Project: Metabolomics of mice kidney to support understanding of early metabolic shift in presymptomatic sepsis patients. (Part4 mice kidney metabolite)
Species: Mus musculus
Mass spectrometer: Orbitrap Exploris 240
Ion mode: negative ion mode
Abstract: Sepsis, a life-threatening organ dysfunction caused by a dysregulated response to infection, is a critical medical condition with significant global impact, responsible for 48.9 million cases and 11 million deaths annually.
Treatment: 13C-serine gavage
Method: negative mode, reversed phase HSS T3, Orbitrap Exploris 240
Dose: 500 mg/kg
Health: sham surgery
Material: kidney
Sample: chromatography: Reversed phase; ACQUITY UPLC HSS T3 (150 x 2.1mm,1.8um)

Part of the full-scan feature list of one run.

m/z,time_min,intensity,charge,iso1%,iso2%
219.928,2.64,6.5e4,-,-,-
350.885,2.64,5.3e4,-,-,-
225.934,2.64,5.1e4,-,-,-
243.062,2.65,7.4e4,-,-,-
303.913,2.70,9.9e4,-,-,-
293.885,2.71,1.1e5,-,-,-
129.936,2.78,2.9e5,-,-,-
116.929,2.78,2.7e5,-,-,-
265.890,2.78,1.1e5,-,-,-
252.916,2.78,7.5e4,-,-,-
242.887,2.78,6.5e4,-,-,-
220.909,2.78,6.3e4,-,-,-
122.894,2.78,4.5e4,-,-,-
117.929,2.78,4.4e4,-,-,-
267.146,2.79,5.8e4,-,-,-
291.920,2.85,2.5e5,-,-,-
310.932,2.85,2.4e5,1,10,31
285.931,2.85,1.7e5,1,8,-
365.942,2.85,1.4e5,1,15,28
325.900,2.85,1.4e5,-,-,-
323.903,2.85,1.4e5,-,-,-
102.934,2.85,7.9e4,-,-,-
253.965,2.85,6.7e4,-,-,-
375.971,2.85,6.7e4,-,-,-
314.945,2.85,4.9e4,-,-,-
327.897,2.85,4.5e4,-,-,-
295.959,2.86,8.0e4,-,-,-
320.961,2.86,7.9e4,-,-,-
305.988,2.86,5.8e4,-,-,-
148.919,2.86,5.7e4,-,-,-
407.908,2.86,5.6e4,-,-,-
263.994,2.86,5.2e4,-,-,-
279.030,2.86,4.6e4,-,-,-
144.923,2.92,2.1e5,-,-,-
173.926,2.92,1.7e5,-,-,-
85.947,2.92,1.5e5,-,-,-
119.908,2.92,1.3e5,-,-,-
101.934,2.92,8.4e4,-,-,-
115.921,2.92,6.9e4,-,-,-
99.926,2.92,6.1e4,-,-,-
